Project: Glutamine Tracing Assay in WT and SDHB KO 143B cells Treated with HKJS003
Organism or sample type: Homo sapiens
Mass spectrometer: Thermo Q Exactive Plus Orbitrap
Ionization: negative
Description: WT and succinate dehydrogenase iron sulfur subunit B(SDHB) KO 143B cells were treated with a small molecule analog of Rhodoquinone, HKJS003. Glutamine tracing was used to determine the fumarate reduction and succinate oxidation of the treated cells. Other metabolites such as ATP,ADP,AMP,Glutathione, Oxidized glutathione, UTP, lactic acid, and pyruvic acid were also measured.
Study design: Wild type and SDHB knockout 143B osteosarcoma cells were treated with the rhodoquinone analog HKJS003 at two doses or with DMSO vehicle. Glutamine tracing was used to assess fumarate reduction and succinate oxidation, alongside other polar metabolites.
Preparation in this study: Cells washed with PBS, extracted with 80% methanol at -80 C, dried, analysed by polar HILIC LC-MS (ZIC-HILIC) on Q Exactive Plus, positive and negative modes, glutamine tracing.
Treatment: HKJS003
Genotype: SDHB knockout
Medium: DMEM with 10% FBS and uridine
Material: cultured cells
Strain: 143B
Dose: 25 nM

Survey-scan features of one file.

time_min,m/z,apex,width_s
2.56,203.093,9.6e4,16
2.56,110.043,9.3e4,18
2.56,166.061,9.3e4,18
2.56,158.071,9.2e4,18
2.56,169.051,9.0e4,15
2.56,230.105,8.5e4,9
2.56,239.105,8.4e4,17
2.56,140.045,8.3e4,12
2.56,237.089,8.2e4,16
2.56,242.105,8.0e4,7
2.56,162.078,7.8e4,18
2.56,205.073,7.4e4,10
2.56,199.062,7.2e4,10
2.56,115.050,7.2e4,19
2.56,170.046,7.0e4,7
2.56,158.035,6.8e4,41
2.56,243.100,6.6e4,16
2.56,203.057,6.6e4,16
2.56,232.084,6.5e4,9
2.56,176.046,6.5e4,9
2.56,213.078,6.4e4,106
2.56,185.046,6.3e4,16
2.56,229.084,6.2e4,9
2.56,176.057,6.2e4,9
2.56,199.073,6.2e4,16
2.56,142.040,5.9e4,18
2.56,252.100,5.8e4,15
2.56,223.073,5.7e4,4
2.56,162.030,5.6e4,18
2.56,218.104,5.1e4,13
2.56,257.116,5.0e4,4
2.56,264.100,4.9e4,6
2.59,126.030,6.0e4,31
2.59,153.091,5.4e4,141
2.61,94.992,7.0e4,20
2.61,71.013,5.7e4,70
2.64,154.061,5.1e4,7
2.66,155.070,5.3e4,33
2.68,138.019,7.2e4,125
2.71,131.070,7.3e4,124
2.71,174.055,4.9e4,9
2.73,146.965,3.5e5,35
2.73,164.046,2.0e5,35
2.73,160.043,7.2e4,29
2.78,371.060,2.1e5,15
2.83,220.065,1.6e5,29
2.83,127.075,7.5e4,200
2.83,172.991,5.1e4,23
2.86,136.051,3.4e5,7
2.86,107.037,8.1e4,7
2.86,244.061,5.2e4,25
2.88,94.003,1.1e5,7
2.88,117.019,7.2e4,7
2.88,150.001,6.4e4,196
2.88,205.073,5.5e4,22
2.90,122.035,3.3e5,35
2.90,76.003,1.6e5,7
2.90,100.998,1.0e5,6
2.90,76.987,9.8e4,6
2.90,104.024,6.6e4,9
2.93,117.020,8.6e4,6
2.93,188.986,7.5e4,7
2.93,241.073,7.1e4,25
2.93,148.062,5.5e4,20
2.98,209.045,1.1e5,29
3.00,204.124,6.1e4,12
3.00,72.008,5.6e4,53
3.03,147.030,9.6e4,18
3.03,107.037,9.2e4,6
3.03,117.018,7.0e4,19
3.03,218.104,5.8e4,18
3.03,176.046,5.5e4,32
3.07,136.051,3.4e5,18
3.07,188.092,2.4e5,34
3.07,117.020,6.6e4,12
3.07,199.062,5.2e4,23
3.10,191.057,1.8e5,36
3.10,172.040,1.1e5,25
3.10,131.083,5.4e4,138
3.10,183.010,4.9e4,34
3.12,178.050,3.4e5,26
3.12,137.037,6.7e4,18
3.12,148.043,5.3e4,28
3.15,121.028,4.3e5,115
3.15,129.091,4.3e5,57
3.15,139.975,8.9e4,183
3.15,192.049,7.3e4,28
3.17,192.060,1.7e5,28
3.24,236.096,1.3e5,142
3.24,144.045,5.5e4,13
3.27,135.011,3.2e5,18
3.27,142.050,7.3e4,45
3.27,304.079,6.4e4,12
3.29,176.020,2.1e5,15
3.29,241.083,1.7e5,18
3.29,98.060,8.2e4,22
3.30,352.041,6.8e4,13
3.32,375.031,8.3e4,13
3.34,136.051,4.1e5,19
3.34,125.035,3.0e5,29
